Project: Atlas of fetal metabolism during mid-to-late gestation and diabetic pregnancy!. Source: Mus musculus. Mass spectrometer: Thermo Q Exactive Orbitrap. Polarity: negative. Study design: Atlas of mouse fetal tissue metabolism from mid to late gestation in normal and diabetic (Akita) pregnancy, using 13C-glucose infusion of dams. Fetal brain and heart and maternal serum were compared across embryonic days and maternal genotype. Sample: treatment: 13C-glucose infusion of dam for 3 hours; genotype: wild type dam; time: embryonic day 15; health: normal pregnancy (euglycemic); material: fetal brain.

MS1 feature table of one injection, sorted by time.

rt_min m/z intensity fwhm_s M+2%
4.09 110.0233 2.5e4 243 -
4.09 244.1183 2.4e4 29 -
4.09 220.1459 2.2e4 183 -
4.14 404.1298 2.4e5 32 11
4.14 89.0174 2.4e5 22 11
4.14 87.0074 1.9e5 35 -
4.14 341.0785 1.9e5 25 12
4.14 454.1487 1.2e5 28 -
4.14 92.0450 1.2e5 25 -
4.14 90.0286 1.2e5 28 -
4.14 333.0930 1.1e5 28 -
4.14 92.0410 8.5e4 32 -
4.14 291.9953 7.0e4 25 -
4.14 437.0662 6.8e4 22 -
4.14 327.0437 5.8e4 28 -
4.14 427.1110 5.0e4 22 -
4.14 112.0156 4.0e4 35 -
4.14 99.0072 3.8e4 76 -
4.14 281.0172 3.8e4 25 -
4.14 201.0565 3.7e4 22 -
4.14 269.9784 3.7e4 25 -
4.14 415.0650 3.7e4 28 -
4.14 273.9847 3.5e4 25 -
4.14 509.1116 3.2e4 16 -
4.14 278.0695 3.1e4 41 -
4.14 365.0452 3.1e4 28 -
4.14 381.0051 2.8e4 19 -
4.14 425.0953 2.8e4 25 -
4.14 301.1397 2.8e4 57 -
4.14 210.0795 2.7e4 275 -
4.14 164.9538 2.7e4 290 -
4.14 96.9833 2.6e4 234 -
4.14 148.0601 2.6e4 22 -
4.14 167.0525 2.3e4 133 -
4.14 156.1016 2.2e4 38 -
4.14 240.1426 2.2e4 76 -
4.20 288.9852 2.2e5 32 -
4.20 89.0280 2.0e5 35 29
4.20 90.0034 1.9e5 25 -
4.20 462.1716 1.5e5 25 -
4.20 487.1301 1.4e5 22 -
4.20 217.0343 1.4e5 32 -
4.20 223.0383 1.1e5 29 -
4.20 92.0371 1.1e5 22 -
4.20 233.0829 9.7e4 22 -
4.20 270.9748 9.2e4 38 -
4.20 110.9874 7.1e4 32 -
4.20 305.0358 6.7e4 28 -
4.20 286.0673 5.7e4 35 -
4.20 174.0395 5.5e4 35 -
4.20 111.0494 5.2e4 38 -
4.20 111.0146 3.9e4 28 -
4.20 336.1031 3.8e4 19 -
4.20 309.0332 3.7e4 25 -
4.20 137.0261 3.6e4 149 -
4.20 90.0305 3.4e4 19 -
4.20 267.0590 2.7e4 16 -
4.20 166.1095 2.7e4 161 -
4.20 78.9940 2.6e4 25 -
4.20 424.0161 2.0e4 19 -
4.20 209.0290 1.8e4 22 -
4.25 115.0022 1.1e5 136 -
4.25 281.0351 6.7e4 32 -
4.25 425.0122 6.4e4 35 -
4.25 239.0391 6.1e4 25 -
4.25 328.0445 5.5e4 35 -
4.25 287.9889 5.2e4 35 -
4.25 323.0639 3.7e4 16 -
4.25 89.0542 2.9e4 22 -
4.25 110.0345 2.6e4 60 -
4.25 89.0930 2.3e4 28 -
4.25 215.0462 1.8e4 19 -
4.31 279.0382 1.8e5 35 -
4.31 435.0884 1.3e5 38 -
4.31 481.1924 8.4e4 32 -
4.31 184.9667 7.8e4 158 -
4.31 94.0486 7.3e4 28 -
4.31 174.0760 6.6e4 38 -
4.31 401.0810 4.5e4 16 -
4.31 197.0045 4.4e4 22 -
4.31 246.0804 4.4e4 29 -
4.31 145.0128 4.3e4 44 -
4.31 103.9187 3.9e4 44 -
4.31 366.9621 3.2e4 28 -
4.31 188.0599 3.1e4 12 -
4.31 448.1560 2.0e4 13 -
4.31 260.1286 1.6e4 44 -
4.36 379.0997 1.6e5 22 -
4.36 157.0117 1.5e5 28 -
4.36 413.1666 1.3e5 29 -
4.36 226.0824 7.4e4 32 -
4.36 130.0400 6.4e4 9 -
4.36 339.0493 4.6e4 16 -
4.36 154.9459 4.1e4 32 -
4.36 324.0739 2.9e4 28 -
4.36 347.1101 2.0e4 28 -
4.36 362.1194 2.0e4 16 -
4.36 230.9854 1.8e4 32 -
4.36 151.0392 1.7e4 38 -
4.36 172.9858 1.6e4 16 -
4.41 374.1557 1.9e5 19 -
4.41 298.0229 1.6e5 22 -
4.41 346.1180 7.0e4 28 -
4.41 461.1509 6.1e4 19 -
4.41 130.0805 5.2e4 13 -
4.41 217.0513 4.8e4 35 -
4.41 151.9506 4.1e4 25 -
4.41 136.0269 3.2e4 32 -
4.41 291.0884 3.2e4 13 -
4.41 166.0647 1.9e4 259 -
4.41 184.0714 1.8e4 16 -
4.46 169.0163 1.0e5 22 -
4.46 207.0763 9.2e4 25 -
4.46 161.0441 8.4e4 44 -
4.46 79.9555 6.7e4 47 -
4.46 325.9664 5.1e4 25 -
4.46 182.9739 4.8e4 176 -
4.46 304.0516 4.4e4 19 -
4.46 130.0899 4.2e4 44 -
4.46 324.1655 3.6e4 22 -
4.46 451.1453 3.4e4 13 -
4.46 196.0718 3.2e4 25 -
4.46 342.0125 2.9e4 16 -
4.46 130.0653 2.7e4 25 -
4.46 173.9829 2.7e4 22 -
4.46 93.0163 2.5e4 141 -
4.46 153.0005 2.5e4 16 -
4.46 370.0914 2.3e4 13 -
4.46 205.0900 2.2e4 22 -
4.46 243.0865 2.0e4 82 -
4.46 201.1120 2.0e4 35 -
4.46 236.0767 1.7e4 16 -
4.51 322.1133 1.5e5 28 -
4.51 411.1259 6.2e4 35 -
4.51 151.9811 3.5e4 25 -
4.51 197.0209 2.8e4 25 -
4.51 142.0859 2.8e4 60 -
4.57 220.0919 2.3e5 32 14
4.57 182.9871 1.1e5 13 -
4.57 130.0693 9.2e4 13 -
4.57 308.0727 7.2e4 19 -
4.57 131.0439 6.6e4 35 -
4.57 184.9527 3.7e4 155 -
4.57 386.1196 3.3e4 32 -
4.57 309.0670 2.6e4 16 -
4.57 132.0473 2.6e4 35 -
4.57 130.1062 2.3e4 28 -
4.57 447.2083 2.0e4 19 -
4.62 160.0965 2.3e5 32 -
4.62 202.1073 1.6e5 35 23
4.62 264.1082 1.5e5 32 26
4.62 235.9526 1.3e5 25 -
4.62 236.0039 1.1e5 35 -
4.62 280.0779 6.8e4 19 -
4.62 270.1012 6.8e4 25 -
4.62 146.9647 6.3e4 16 -
4.62 130.0807 6.1e4 16 -
4.62 264.0732 3.7e4 22 -
4.62 150.0158 3.0e4 25 -
4.62 444.1973 2.9e4 22 -
4.62 220.1181 2.8e4 32 -
4.62 273.0756 2.7e4 19 -
4.62 256.0666 2.5e4 13 -
4.62 130.0926 2.3e4 32 -
4.62 130.0757 2.2e4 22 -
4.62 142.9947 2.1e4 25 -
4.62 272.1077 1.8e4 13 -
4.62 269.2479 1.4e4 22 -
4.67 158.1172 1.3e5 32 24
4.67 115.0022 1.0e5 25 -
4.67 130.1026 8.5e4 28 -
4.67 130.0708 7.9e4 38 -
4.67 281.0982 7.4e4 19 -
4.67 148.0495 6.0e4 25 -
4.67 130.0910 5.7e4 35 -
4.67 348.0902 5.5e4 35 -
4.67 176.0553 5.4e4 32 -
4.67 158.0185 4.9e4 25 -
4.67 189.0869 3.9e4 25 -
4.67 131.0829 3.1e4 35 -
4.67 300.1194 2.5e4 19 -
4.67 128.0497 2.2e4 25 -
4.67 400.0810 2.0e4 16 -
4.67 185.0918 1.9e4 25 -
4.67 94.9823 1.8e4 78 -
4.67 253.0306 1.7e4 22 -
4.67 130.0132 1.4e4 16 -
4.73 156.0118 2.2e5 28 -
4.73 157.0152 1.2e5 28 -
4.73 253.0492 1.1e5 25 -
4.73 301.9996 6.7e4 35 -
4.73 280.0851 6.0e4 32 -
4.73 130.0810 5.4e4 25 -
4.73 130.0818 4.5e4 19 -
4.73 184.0968 4.1e4 28 -
4.73 250.0672 3.6e4 22 -
4.73 242.1025 2.7e4 167 -
4.73 390.1324 2.5e4 32 -
4.73 310.1289 2.1e4 50 -
4.73 160.9481 2.1e4 123 -
